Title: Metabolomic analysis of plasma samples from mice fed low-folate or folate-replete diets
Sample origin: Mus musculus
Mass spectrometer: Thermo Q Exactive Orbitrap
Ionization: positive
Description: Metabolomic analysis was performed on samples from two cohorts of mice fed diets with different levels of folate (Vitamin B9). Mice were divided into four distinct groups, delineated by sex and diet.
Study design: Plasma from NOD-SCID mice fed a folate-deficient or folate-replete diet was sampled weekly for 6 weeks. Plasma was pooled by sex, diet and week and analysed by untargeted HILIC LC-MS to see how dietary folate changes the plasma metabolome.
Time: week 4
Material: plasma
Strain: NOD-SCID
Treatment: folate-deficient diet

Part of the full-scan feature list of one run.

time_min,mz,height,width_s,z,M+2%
19.71,179.064,4.2e4,18,-,-
19.73,236.073,3.3e5,71,-,-
19.73,194.118,2.2e5,97,-,-
19.73,186.124,1.4e5,262,-,-
19.73,382.876,7.7e4,55,-,-
19.73,100.112,5.4e4,98,-,-
19.73,203.053,4.6e4,39,-,-
19.73,139.075,4.5e4,26,-,-
19.75,194.085,4.1e5,95,-,-
19.75,173.154,1.6e5,499,-,-
19.75,375.937,1.3e5,50,-,-
19.75,371.101,8.5e4,101,-,-
19.75,251.047,7.3e4,28,-,-
19.75,170.117,7.1e4,109,-,-
19.75,100.024,6.1e4,56,-,-
19.75,183.102,6.0e4,44,-,-
19.75,119.086,5.7e4,56,-,-
19.75,144.993,5.7e4,64,-,-
19.75,114.055,5.6e4,47,-,-
19.75,167.034,5.5e4,101,-,-
19.75,418.893,5.3e4,5,-,-
19.77,74.096,1.2e5,258,-,-
19.77,219.174,1.2e5,164,-,-
19.77,151.112,7.1e4,255,-,-
19.77,151.096,5.7e4,107,-,-
19.77,140.082,5.4e4,50,-,-
19.77,413.266,4.9e4,68,-,-
19.79,274.944,1.7e5,67,-,-
19.79,174.001,8.8e4,63,-,-
19.79,160.097,6.5e4,52,-,-
19.79,352.909,5.5e4,39,-,-
19.79,401.247,4.8e4,16,-,-
19.79,344.892,4.6e4,15,-,-
19.81,212.103,2.7e5,13,1,-
19.81,198.001,1.6e5,60,-,-
19.81,212.112,9.2e4,32,-,-
19.83,446.168,8.1e4,50,-,-
19.83,82.014,5.9e4,74,-,-
19.83,211.169,5.6e4,97,-,-
19.83,98.984,4.8e4,41,-,-
19.85,351.937,2.0e5,56,-,-
19.85,452.880,1.6e5,50,-,-
19.85,240.142,8.0e4,74,-,-
19.85,428.275,6.5e4,62,-,-
19.85,182.085,5.9e4,10,-,-
19.87,197.017,1.2e5,53,-,-
19.87,139.018,6.8e4,97,-,-
19.87,102.013,4.9e4,53,-,-
19.87,167.082,4.3e4,58,-,-
19.87,121.958,4.2e4,11,-,-
19.89,212.106,3.4e5,100,1,-
19.89,193.095,2.1e5,60,-,-
19.89,304.899,7.4e4,68,-,-
19.89,137.096,6.3e4,113,-,-
19.89,375.902,5.5e4,53,-,-
19.89,113.090,4.9e4,17,-,-
19.91,445.164,4.5e5,61,-,-
19.91,123.040,1.8e5,79,-,-
19.91,311.945,1.5e5,34,-,-
19.91,97.991,1.2e5,91,-,-
19.91,136.076,7.1e4,217,-,-
19.91,293.934,5.7e4,43,-,-
19.91,155.990,4.8e4,39,-,-
19.91,404.858,4.5e4,19,-,-
19.91,366.210,4.4e4,38,-,-
19.93,104.071,3.4e5,85,-,-
19.93,296.926,1.8e5,73,-,-
19.93,400.243,1.7e5,100,-,-
19.93,241.154,1.7e5,108,-,-
19.93,164.067,7.1e4,75,-,-
19.93,139.112,4.8e4,33,-,-
19.93,122.006,4.2e4,12,-,-
19.95,143.040,2.9e5,83,-,-
19.95,109.101,2.0e5,114,-,-
19.95,378.900,1.1e5,47,-,-
19.95,119.040,1.1e5,73,-,-
19.95,278.903,7.3e4,52,-,-
19.95,80.049,6.7e4,415,-,-
19.95,169.122,4.7e4,40,-,-
19.95,123.117,4.6e4,11,-,-
19.97,352.921,1.3e5,47,-,-
19.97,261.121,1.2e5,50,-,-
19.97,353.207,6.9e4,102,-,-
27.03,1085.947,4.3e4,2,-,-
27.04,1016.200,4.7e4,2,-,-
27.04,1012.321,4.5e4,2,-,-
27.06,1025.333,4.7e4,2,-,-
27.08,1082.896,5.2e4,1,-,-
27.08,1092.942,4.4e4,3,-,-
27.09,1086.808,4.8e4,1,-,-
27.10,1083.609,5.4e4,1,-,-
27.11,1095.144,5.9e4,2,-,-
27.11,1098.740,5.4e4,2,-,-
27.12,1097.605,5.2e4,2,-,-
27.13,1091.121,4.7e4,2,-,-
27.13,1081.864,4.7e4,2,-,-
27.15,1063.736,5.5e4,1,-,-
27.15,1060.456,4.6e4,2,-,-
27.16,1081.754,5.9e4,2,-,-
27.16,1064.094,5.6e4,2,-,-
27.16,1068.437,5.6e4,2,-,-
27.17,1058.071,4.8e4,2,-,-
27.17,1081.451,4.2e4,2,-,-
27.17,1089.654,4.7e4,2,-,-
27.17,1091.665,4.4e4,3,-,-
27.17,1039.690,4.3e4,2,-,-
27.19,1080.452,6.5e4,1,-,-
27.19,1093.613,4.4e4,3,-,-
27.19,1030.616,4.4e4,2,-,-
27.20,1074.514,4.6e4,2,-,-
27.20,1098.144,4.9e4,3,-,-
27.23,1069.534,5.0e4,2,-,-
27.23,1061.653,4.4e4,2,-,-
27.23,1093.866,5.0e4,2,-,-
27.24,1090.410,7.7e4,2,-,-
27.24,1061.293,4.6e4,2,-,-
27.24,1063.723,4.7e4,2,-,-
27.25,1084.022,4.7e4,2,-,-
27.25,1090.020,4.4e4,1,-,-
27.26,1074.941,5.2e4,2,-,-
27.27,1095.115,6.3e4,2,-,-
27.28,1074.241,6.8e4,2,-,-
27.28,1081.907,6.5e4,4,-,-
27.28,1080.408,5.4e4,2,-,-
27.28,1094.663,6.6e4,2,-,-
27.29,1083.876,5.3e4,3,-,-
27.30,1091.662,7.8e4,2,-,-
27.30,1086.605,4.5e4,2,-,-
27.30,1091.594,7.2e4,2,-,-
27.30,1089.785,5.6e4,2,-,-
27.30,1091.534,4.3e4,2,-,-
27.31,1080.471,7.8e4,3,-,-
27.33,1080.046,5.7e4,2,-,-
27.33,1092.293,5.5e4,2,-,-
27.33,1068.420,4.5e4,2,-,-
27.33,1030.790,4.5e4,3,-,-
27.34,1097.716,7.1e4,1,-,-
27.34,1040.574,4.9e4,1,-,-
27.34,1090.031,4.8e4,2,-,-
27.34,1084.820,4.7e4,2,-,-
27.35,1078.760,5.8e4,2,-,-
27.35,1094.478,4.6e4,1,-,-
27.35,1080.714,5.1e4,1,-,-
27.36,1091.786,5.2e4,3,-,-
27.36,1069.417,5.0e4,1,-,-
27.37,1078.894,6.1e4,4,-,-
27.37,1070.181,4.8e4,2,-,-
27.37,1094.277,6.5e4,2,-,-
27.37,1041.885,6.1e4,2,-,-
27.37,1052.426,4.3e4,3,-,-
27.38,1094.566,6.4e4,1,-,-
27.38,1094.702,5.9e4,2,-,-
27.38,1080.960,4.9e4,3,-,-
27.38,1092.413,9.8e4,1,-,-
27.38,1028.198,4.5e4,2,-,-
27.38,1080.070,4.4e4,1,-,-
27.38,1094.902,4.2e4,2,-,-
27.39,1092.786,4.4e4,3,-,-
27.39,1083.680,4.2e4,1,-,-
27.40,1095.538,6.3e4,2,-,-
27.41,1060.804,5.4e4,1,-,-
27.41,1069.759,4.2e4,2,-,-
27.42,1059.074,5.1e4,2,-,-
27.42,1099.418,6.9e4,1,-,-
27.42,1091.288,5.0e4,3,-,-
27.43,1097.299,4.5e4,4,-,-
27.43,1044.684,4.2e4,3,-,-
27.43,1087.049,6.0e4,2,-,-
27.44,1047.124,5.9e4,3,-,-
27.44,1022.413,4.6e4,2,-,-
27.45,1074.822,6.6e4,1,-,-
27.45,1092.660,6.3e4,2,-,-
27.45,1094.709,5.3e4,2,-,-
27.45,1097.929,4.6e4,1,-,-
27.46,1043.499,9.6e4,1,-,-
27.46,1003.139,4.3e4,2,-,-
27.46,1089.149,1.1e5,1,-,-
27.47,1092.532,5.4e4,2,-,-
27.47,1047.720,4.6e4,2,-,-
27.47,1080.259,1.0e5,2,-,-
27.47,1041.465,5.3e4,2,-,-
27.47,1045.600,5.0e4,3,-,-
27.47,1035.351,4.6e4,2,-,-
27.48,1092.162,9.4e4,3,-,-
27.48,1097.410,6.6e4,2,-,-
27.48,1093.198,4.5e4,2,-,-
27.48,1089.907,1.0e5,11,-,-
27.48,1063.156,4.9e4,2,-,-
27.49,1091.408,1.1e5,2,2,-
27.49,1089.283,1.1e5,7,-,-
27.49,1079.600,6.7e4,2,-,-
27.49,1090.153,4.6e4,3,-,-
27.49,1091.533,1.9e5,2,-,-
27.49,1090.027,8.8e4,2,-,-
27.49,1074.784,5.7e4,3,-,-
27.49,1083.309,4.9e4,4,-,-
27.49,1092.034,1.1e5,2,-,-
27.49,1091.286,7.6e4,4,2,-
27.49,1094.275,6.4e4,4,-,-
27.49,1035.491,6.1e4,2,-,-
